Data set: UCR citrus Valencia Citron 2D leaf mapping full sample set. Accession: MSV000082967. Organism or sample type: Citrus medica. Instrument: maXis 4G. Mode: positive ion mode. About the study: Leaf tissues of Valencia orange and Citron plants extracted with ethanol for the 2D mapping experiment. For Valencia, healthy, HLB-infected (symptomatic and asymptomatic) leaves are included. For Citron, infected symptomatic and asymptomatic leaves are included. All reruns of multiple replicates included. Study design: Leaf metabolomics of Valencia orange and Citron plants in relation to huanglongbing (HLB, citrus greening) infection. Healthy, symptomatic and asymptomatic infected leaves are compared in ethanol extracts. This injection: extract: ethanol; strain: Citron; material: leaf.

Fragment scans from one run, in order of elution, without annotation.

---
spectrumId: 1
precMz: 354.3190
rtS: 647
ms2:
  75.028: 15
  107.053: 27
  215.994: 23
  313.298: 27
  314.324: 17
  331.300: 57
  332.317: 18
  333.305: 15
  349.322: 30
  354.316: 100

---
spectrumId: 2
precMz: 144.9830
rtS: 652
ms2:
  85.039: 16
  87.030: 6
  117.961: 9
  121.965: 44
  122.974: 6
  131.965: 21
  144.980: 100

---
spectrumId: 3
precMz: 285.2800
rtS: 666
ms2:
  83.085: 11
  95.084: 7
  173.154: 6
  189.029: 8
  201.187: 10
  216.204: 7
  220.858: 6
  239.798: 7
  256.235: 9
  285.281: 100

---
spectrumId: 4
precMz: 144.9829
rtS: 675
ms2:
  121.935: 7
  121.967: 100
  122.966: 9
  123.964: 13
  128.965: 8
  131.961: 33
  132.968: 9
  144.985: 71

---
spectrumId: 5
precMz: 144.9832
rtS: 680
ms2:
  85.041: 7
  121.946: 14
  121.965: 100
  122.060: 6
  123.966: 16
  131.961: 26
  132.967: 4
  133.958: 5
  144.984: 68

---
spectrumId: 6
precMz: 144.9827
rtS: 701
ms2:
  86.058: 5
  114.959: 6
  121.967: 82
  122.972: 5
  123.966: 20
  124.024: 3
  131.960: 23
  133.959: 6
  144.984: 100

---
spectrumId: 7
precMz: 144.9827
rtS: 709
ms2:
  121.968: 100
  122.967: 3
  123.963: 16
  131.963: 21
  144.983: 94

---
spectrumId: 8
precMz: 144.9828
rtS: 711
ms2:
  103.048: 4
  121.967: 100
  122.963: 5
  123.968: 15
  128.052: 5
  131.963: 23
  144.983: 93

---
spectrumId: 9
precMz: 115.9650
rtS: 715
ms2:
  114.978: 11
  115.078: 9
  115.965: 100
  116.112: 8

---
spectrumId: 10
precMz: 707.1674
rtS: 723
ms2:
  91.057: 2
  268.979: 2
  301.063: 2
  315.094: 2
  337.907: 2
  374.102: 2
  541.884: 2
  620.597: 3
  705.441: 2
  707.171: 100

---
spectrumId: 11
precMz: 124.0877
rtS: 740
ms2:
  123.085: 3
  123.963: 16
  124.038: 17
  124.088: 100

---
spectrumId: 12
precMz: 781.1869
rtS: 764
ms2:
  299.062: 3
  356.073: 2
  371.102: 4
  372.102: 2
  373.101: 2
  430.080: 2
  447.115: 2
  505.109: 2
  779.477: 3
  781.188: 100

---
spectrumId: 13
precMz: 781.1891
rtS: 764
ms2:
  299.057: 3
  300.059: 2
  356.066: 3
  359.036: 4
  371.108: 5
  372.108: 4
  373.099: 5
  447.120: 4
  448.120: 3
  781.187: 100

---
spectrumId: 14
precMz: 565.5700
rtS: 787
ms2:
  281.303: 10
  282.281: 100
  283.285: 31
  299.319: 11
  309.328: 15
  310.313: 78
  311.319: 32
  327.343: 14
  328.344: 6
  565.572: 92

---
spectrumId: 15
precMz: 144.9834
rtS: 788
ms2:
  121.967: 100
  122.969: 7
  123.966: 15
  131.963: 17
  133.965: 6
  144.984: 74

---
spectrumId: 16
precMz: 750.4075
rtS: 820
ms2:
  219.098: 6
  331.152: 4
  693.349: 9
  695.356: 5
  709.381: 100
  710.382: 45
  711.378: 39
  712.386: 18

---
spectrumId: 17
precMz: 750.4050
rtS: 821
ms2:
  387.212: 5
  471.151: 7
  653.321: 4
  693.357: 16
  694.345: 6
  695.342: 5
  709.380: 100
  710.386: 52
  711.381: 45
  712.385: 21

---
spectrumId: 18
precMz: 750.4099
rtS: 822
ms2:
  331.149: 6
  447.151: 4
  471.151: 5
  693.353: 8
  694.359: 5
  695.351: 5
  709.381: 100
  710.386: 36
  711.380: 33
  712.385: 16

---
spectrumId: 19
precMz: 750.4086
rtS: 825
ms2:
  653.316: 3
  693.354: 10
  695.335: 4
  709.383: 100
  710.385: 41
  711.385: 46
  712.384: 22
  713.385: 4

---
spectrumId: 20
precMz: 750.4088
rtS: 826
ms2:
  219.098: 3
  331.148: 5
  433.137: 3
  471.148: 4
  693.350: 11
  695.342: 4
  709.381: 100
  710.385: 32
  711.379: 39
  712.390: 11

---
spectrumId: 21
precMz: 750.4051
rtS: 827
ms2:
  219.091: 5
  521.227: 5
  693.353: 15
  694.355: 5
  709.262: 4
  709.383: 100
  709.504: 4
  710.383: 40
  711.380: 45
  712.378: 17

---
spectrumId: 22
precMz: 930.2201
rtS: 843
ms2:
  285.002: 8
  299.062: 5
  299.090: 5
  301.060: 4
  355.077: 4
  371.103: 8
  372.101: 6
  373.099: 8
  431.089: 4
  930.224: 100

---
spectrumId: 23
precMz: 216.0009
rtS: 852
ms2:
  80.948: 13
  87.978: 23
  90.980: 10
  122.067: 5
  132.991: 5
  166.102: 7
  173.990: 100
  176.003: 6
  208.108: 6
  216.004: 53

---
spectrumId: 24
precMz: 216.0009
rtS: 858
ms2:
  87.957: 12
  87.977: 71
  88.980: 8
  90.982: 9
  124.087: 4
  134.072: 5
  173.940: 4
  173.989: 100
  174.998: 4
  216.003: 48

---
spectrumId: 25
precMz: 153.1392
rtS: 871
ms2:
  110.070: 11
  113.073: 6
  123.079: 7
  153.140: 100

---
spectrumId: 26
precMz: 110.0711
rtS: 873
ms2:
  108.944: 10
  109.075: 18
  110.048: 8
  110.072: 100

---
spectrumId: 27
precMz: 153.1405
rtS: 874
ms2:
  109.068: 6
  113.108: 9
  153.140: 100

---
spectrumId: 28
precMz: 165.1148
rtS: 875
ms2:
  81.044: 27
  83.061: 21
  123.085: 30
  125.084: 100
  141.972: 23
  148.087: 30
  149.087: 29

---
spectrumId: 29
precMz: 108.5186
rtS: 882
ms2:
  77.999: 32
  78.998: 18
  84.009: 34
  87.004: 100
  88.005: 20
  88.952: 11
  96.011: 55
  97.028: 17
  98.015: 62
  98.951: 13

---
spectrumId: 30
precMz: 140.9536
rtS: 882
ms2:
  89.941: 10
  98.976: 44
  112.956: 10
  113.964: 11
  116.970: 14
  119.039: 14
  121.959: 11
  130.968: 12
  131.974: 23
  140.955: 100
